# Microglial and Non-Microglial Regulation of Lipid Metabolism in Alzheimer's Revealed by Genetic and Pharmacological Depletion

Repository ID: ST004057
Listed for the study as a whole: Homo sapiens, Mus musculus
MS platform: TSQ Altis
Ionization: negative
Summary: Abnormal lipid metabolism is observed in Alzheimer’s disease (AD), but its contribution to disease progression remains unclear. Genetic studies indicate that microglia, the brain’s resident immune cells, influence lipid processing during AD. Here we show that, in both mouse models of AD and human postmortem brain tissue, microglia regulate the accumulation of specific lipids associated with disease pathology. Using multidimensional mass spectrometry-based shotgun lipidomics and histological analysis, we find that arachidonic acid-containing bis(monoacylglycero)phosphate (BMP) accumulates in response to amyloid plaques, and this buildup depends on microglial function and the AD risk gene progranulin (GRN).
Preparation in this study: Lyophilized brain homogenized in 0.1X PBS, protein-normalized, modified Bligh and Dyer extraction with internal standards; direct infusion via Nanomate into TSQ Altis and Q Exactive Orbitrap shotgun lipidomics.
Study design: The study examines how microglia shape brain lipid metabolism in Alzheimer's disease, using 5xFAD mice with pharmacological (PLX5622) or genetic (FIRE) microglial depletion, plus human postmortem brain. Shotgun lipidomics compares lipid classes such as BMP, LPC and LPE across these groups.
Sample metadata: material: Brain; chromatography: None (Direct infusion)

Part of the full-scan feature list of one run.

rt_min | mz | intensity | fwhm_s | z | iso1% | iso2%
0.43 | 958.4 | 3.5e4 | 10 | - | - | -
0.43 | 872.1 | 3.4e4 | 4 | - | - | -
0.43 | 612.3 | 3.4e4 | 3 | - | - | -
0.43 | 616.5 | 3.3e4 | 6 | - | - | -
0.43 | 649.3 | 3.2e4 | 10 | - | - | -
0.43 | 953.4 | 3.2e4 | 5 | - | - | -
0.43 | 664.4 | 3.2e4 | 5 | - | - | -
0.43 | 898.9 | 3.1e4 | 8 | - | - | -
0.43 | 947.2 | 2.8e4 | 6 | - | - | -
0.43 | 605.4 | 2.8e4 | 4 | - | - | -
0.43 | 975.2 | 2.7e4 | 6 | - | - | -
0.43 | 971.6 | 2.7e4 | 6 | - | - | -
0.43 | 964.0 | 2.3e4 | 6 | - | - | -
0.43 | 973.5 | 2.1e4 | 4 | - | - | -
0.44 | 743.2 | 1.3e5 | 4 | - | - | -
0.44 | 787.2 | 7.6e4 | 14 | - | - | -
0.44 | 714.4 | 7.4e4 | 14 | - | - | -
0.44 | 683.5 | 6.6e4 | 13 | - | - | -
0.44 | 621.1 | 6.2e4 | 4 | 1 | 36 | -
0.44 | 805.5 | 6.1e4 | 6 | - | - | -
0.44 | 660.4 | 6.0e4 | 10 | - | - | -
0.44 | 633.2 | 5.7e4 | 5 | - | - | -
0.44 | 623.3 | 5.2e4 | 9 | 1 | 44 | -
0.44 | 875.4 | 5.2e4 | 6 | - | - | -
0.44 | 828.6 | 5.1e4 | 7 | 1 | 77 | -
0.44 | 665.3 | 4.9e4 | 8 | 1 | 39 | -
0.44 | 736.3 | 4.8e4 | 8 | - | - | -
0.44 | 908.8 | 4.4e4 | 8 | - | - | -
0.44 | 626.2 | 4.4e4 | 6 | - | - | -
0.44 | 918.4 | 4.3e4 | 6 | - | - | -
0.44 | 610.4 | 4.3e4 | 4 | - | - | -
0.44 | 654.4 | 4.3e4 | 4 | - | - | -
0.44 | 922.7 | 4.1e4 | 6 | - | - | -
0.44 | 912.5 | 4.1e4 | 6 | 1 | 91 | -
0.44 | 696.5 | 3.8e4 | 9 | - | - | -
0.44 | 852.2 | 3.7e4 | 4 | - | - | -
0.44 | 650.9 | 3.7e4 | 3 | - | - | -
0.44 | 636.0 | 2.9e4 | 7 | - | - | -
0.44 | 641.1 | 2.8e4 | 4 | - | - | -
0.44 | 638.8 | 2.3e4 | 9 | - | - | -
0.44 | 617.2 | 2.1e4 | 10 | - | - | -
0.44 | 965.7 | 2.0e4 | 8 | - | - | -
0.44 | 990.1 | 1.8e4 | 6 | - | - | -
0.44 | 897.7 | 1.6e4 | 6 | - | - | -
0.45 | 710.0 | 5.0e4 | 5 | - | - | -
0.45 | 754.0 | 3.9e4 | 7 | - | - | -
0.45 | 787.8 | 3.3e4 | 6 | - | - | -
0.45 | 642.2 | 3.1e4 | 5 | - | - | -
0.45 | 978.4 | 2.9e4 | 5 | - | - | -
0.45 | 950.3 | 2.6e4 | 10 | - | - | -
0.45 | 937.4 | 2.5e4 | 3 | - | - | -
0.45 | 956.6 | 2.4e4 | 10 | - | - | -
0.45 | 990.9 | 1.9e4 | 4 | - | - | -
0.47 | 827.0 | 8.0e4 | 8 | - | - | -
0.47 | 673.5 | 7.0e4 | 12 | - | - | -
0.47 | 741.5 | 6.5e4 | 6 | - | - | -
0.47 | 895.2 | 4.7e4 | 4 | 1 | 81 | -
0.47 | 878.0 | 4.6e4 | 9 | - | - | -
0.47 | 619.3 | 4.5e4 | 6 | - | - | -
0.47 | 604.3 | 4.5e4 | 6 | - | - | -
0.47 | 629.7 | 4.3e4 | 6 | - | - | -
0.47 | 648.5 | 3.5e4 | 4 | - | - | -
0.47 | 632.5 | 3.4e4 | 6 | - | - | -
0.47 | 935.8 | 3.1e4 | 6 | 1 | 47 | -
0.47 | 623.6 | 3.1e4 | 8 | - | - | -
0.47 | 618.2 | 2.7e4 | 7 | - | - | -
0.47 | 668.1 | 2.7e4 | 4 | - | - | -
0.47 | 927.0 | 2.5e4 | 4 | 1 | 81 | -
0.47 | 656.8 | 2.2e4 | 4 | - | - | -
0.47 | 615.6 | 1.8e4 | 6 | - | - | -
0.47 | 998.7 | 1.8e4 | 6 | - | - | -
0.47 | 994.1 | 1.6e4 | 5 | - | - | -
0.48 | 804.3 | 9.4e4 | 5 | - | - | -
0.48 | 603.5 | 6.0e4 | 9 | - | - | -
0.48 | 625.0 | 3.6e4 | 5 | - | - | -
0.48 | 657.6 | 3.6e4 | 5 | - | - | -
0.48 | 650.6 | 3.4e4 | 4 | - | - | -
0.48 | 691.4 | 3.4e4 | 9 | - | - | -
0.48 | 624.2 | 2.6e4 | 7 | - | - | -
0.51 | 664.0 | 2.7e4 | 4 | - | - | -
0.51 | 668.9 | 2.2e4 | 6 | - | - | -
0.51 | 917.9 | 1.4e4 | 6 | - | - | -
0.52 | 754.5 | 1.3e5 | 3 | - | - | -
0.52 | 721.5 | 1.2e5 | 3 | - | - | -
0.52 | 695.5 | 3.7e4 | 4 | - | - | -
0.52 | 682.0 | 3.5e4 | 8 | - | - | -
0.52 | 711.8 | 2.9e4 | 8 | - | - | -
0.52 | 761.4 | 2.3e4 | 3 | - | - | -
0.52 | 969.1 | 1.6e4 | 6 | - | - | -
0.53 | 900.2 | 8.2e3 | 3 | - | - | -
0.53 | 614.8 | 8.2e3 | 6 | - | - | -
0.53 | 934.2 | 7.0e3 | 5 | - | - | -
0.53 | 922.5 | 6.5e3 | 4 | - | - | -
0.55 | 853.1 | 1.8e4 | 2 | - | - | -
